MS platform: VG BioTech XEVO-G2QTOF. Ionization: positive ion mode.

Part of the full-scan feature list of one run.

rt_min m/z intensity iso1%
0.51 97.968 2.2e2 -
0.52 147.928 1.2e2 -
0.52 118.942 3.6e2 -
0.52 145.929 2.8e2 -
0.52 184.983 2.8e2 -
0.52 102.012 1.3e2 -
0.53 169.973 1.4e2 -
0.54 143.962 2.6e2 -
0.54 146.934 1.4e2 -
0.54 186.977 1.3e2 -
0.55 156.966 1.2e2 -
0.56 187.960 1.3e2 -
0.56 159.967 3.7e2 -
0.57 107.950 2.4e2 -
0.57 142.963 2.4e2 -
0.57 114.968 1.2e2 -
0.58 147.931 1.8e2 -
0.58 136.953 1.5e2 -
0.58 117.937 1.2e2 -
0.58 117.934 2.6e2 -
0.58 145.953 1.6e2 -
0.59 171.992 1.7e2 -
0.60 154.967 1.3e2 -
0.60 187.961 1.8e2 -
0.60 182.958 1.2e2 -
0.61 159.966 2.5e2 -
0.61 184.956 1.1e2 -
0.61 199.990 1.8e2 -
0.62 171.988 1.7e2 -
0.62 97.969 1.9e2 -
0.63 118.943 2.8e2 -
0.63 107.951 1.9e2 -
0.63 130.010 1.8e2 -
0.66 145.932 2.3e2 -
0.66 106.991 1.1e2 -
0.66 163.941 4.0e2 -
0.66 184.984 2.2e2 -
0.67 156.967 2.5e2 -
0.67 149.930 1.4e2 -
0.67 153.128 1.3e2 -
0.68 96.960 2.3e2 -
0.68 146.934 1.4e2 -
0.68 145.928 2.1e2 -
0.73 272.947 4.1e2 -
0.73 133.996 2.6e2 -
0.75 94.545 2.1e2 -
0.75 95.044 1.1e2 -
0.86 342.104 3.0e2 -
0.89 174.887 1.4e2 -
0.93 130.965 2.3e2 -
0.93 305.962 1.3e2 -
0.94 204.086 3.7e2 -
0.94 836.123 3.7e2 -
0.94 99.045 3.3e2 -
0.94 476.164 2.3e2 -
0.94 133.050 2.3e2 -
0.94 335.080 2.1e2 -
0.94 83.050 1.5e2 -
0.96 723.195 4.2e2 -
0.96 161.045 3.7e2 -
0.96 333.078 3.7e2 -
0.96 109.028 3.3e2 -
0.96 277.000 2.8e2 -
0.96 187.001 2.6e2 -
0.96 123.054 2.4e2 -
0.96 175.059 2.2e2 -
0.96 495.010 2.1e2 -
0.96 175.107 1.9e2 -
0.96 432.165 1.5e2 -
0.96 168.066 1.2e2 -
0.96 365.110 1.2e2 -
0.98 368.002 2.9e2 -
0.98 101.024 2.8e2 -
0.98 264.015 2.2e2 -
0.98 233.981 2.0e2 -
0.98 494.004 1.9e2 -
0.98 361.928 1.2e2 -
0.98 776.113 1.1e2 -
0.99 172.981 1.9e2 -
0.99 464.070 1.8e2 -
0.99 231.970 1.6e2 -
1.01 179.049 3.6e2 -
1.01 203.053 2.1e2 -
1.01 332.559 1.7e2 -
1.01 342.140 1.4e2 -
1.02 463.059 2.9e2 -
1.02 219.968 2.5e2 -
1.02 111.045 1.4e2 -
1.02 279.029 1.4e2 -
1.05 171.028 4.0e2 -
1.05 348.063 1.9e2 -
1.05 221.072 1.3e2 -
1.06 259.961 1.4e2 -
1.06 175.022 3.5e2 -
1.06 254.973 1.7e2 -
1.06 160.100 1.6e2 -
1.06 286.922 1.2e2 -
1.06 278.969 1.1e2 -
1.07 152.060 2.1e2 -
1.07 144.981 2.0e2 -
1.07 131.034 1.8e2 -
1.07 114.972 1.2e2 -
1.09 134.048 2.9e2 -
1.09 259.964 2.8e2 -
1.09 160.060 2.2e2 -
1.09 368.010 2.2e2 -
1.09 97.028 1.8e2 -
1.09 349.957 1.4e2 -
1.09 123.011 1.2e2 -
1.09 203.956 1.2e2 -
1.10 291.019 3.0e2 -
1.10 150.077 1.5e2 -
1.10 285.904 1.5e2 -
1.10 182.983 1.4e2 -
1.10 217.947 1.3e2 -
1.11 265.017 2.6e2 -
1.11 309.086 2.0e2 -
1.11 139.041 1.2e2 -
1.11 393.981 3.8e2 -
1.11 230.982 1.8e2 -
1.11 159.947 1.8e2 -
1.11 388.986 1.3e2 -
1.12 405.011 3.2e2 -
1.12 333.964 2.9e2 -
1.12 231.967 2.1e2 -
1.13 229.975 2.8e2 -
1.13 177.957 2.5e2 -
1.13 113.964 2.4e2 -
1.13 293.012 2.2e2 -
1.13 168.994 1.6e2 -
1.13 324.019 1.5e2 -
1.13 286.912 1.3e2 -
1.14 186.114 1.4e2 -
1.15 128.951 3.2e2 -
1.15 207.051 1.7e2 -
1.15 289.972 1.3e2 -
1.15 172.058 1.2e2 -
1.15 380.969 1.2e2 -
1.15 381.090 2.6e2 -
1.15 161.040 1.5e2 -
1.15 210.924 1.4e2 -
1.15 179.046 1.3e2 -
1.16 141.958 3.6e2 -
1.16 356.152 2.8e2 -
1.16 379.969 1.7e2 -
1.16 162.078 1.1e2 -
1.17 168.987 1.2e2 -
1.19 128.070 3.4e2 -
1.19 349.954 1.9e2 -
1.19 309.100 1.8e2 -
1.19 130.125 1.5e2 -
1.19 451.995 1.4e2 -
1.19 114.973 1.4e2 -
1.20 130.966 3.0e2 -
1.20 128.949 2.4e2 -
1.20 391.965 1.7e2 -
1.21 171.027 2.0e2 -
1.23 158.016 3.0e2 -
1.23 245.946 1.5e2 -
1.23 87.006 1.3e2 -
1.24 343.911 2.3e2 -
1.24 395.986 1.7e2 -
1.24 143.948 1.5e2 -
1.24 187.982 1.2e2 -
1.25 231.997 1.4e2 -
1.27 186.113 3.6e2 -
1.27 215.016 2.7e2 -
1.27 307.085 2.1e2 -
1.27 147.075 1.9e2 -
1.27 682.922 1.4e2 -
1.28 148.035 1.2e2 -
1.28 420.970 1.2e2 -
1.30 202.957 3.4e2 -
1.30 160.095 1.8e2 -
1.30 142.119 1.5e2 -
1.30 492.895 1.2e2 -
1.33 113.965 1.1e2 -
1.35 142.124 2.8e2 -
1.35 148.030 1.8e2 -
1.35 112.012 1.3e2 -
1.37 335.076 2.1e2 -
1.37 113.032 1.7e2 -
1.37 451.993 1.6e2 -
1.38 348.066 2.4e2 -
1.38 233.059 2.3e2 -
1.38 172.009 2.1e2 -
1.38 215.020 2.1e2 -
1.38 307.080 1.6e2 -
1.40 193.030 2.5e2 -
1.40 284.136 1.3e2 -
1.40 220.116 1.3e2 -
1.41 187.986 1.8e2 -
1.41 204.016 1.7e2 -
1.41 127.038 1.5e2 -
1.42 435.973 2.4e2 -
1.42 176.026 2.0e2 -
1.42 224.077 1.2e2 -
1.46 264.966 1.3e2 -
1.46 423.004 1.1e2 -
1.48 347.983 2.6e2 -
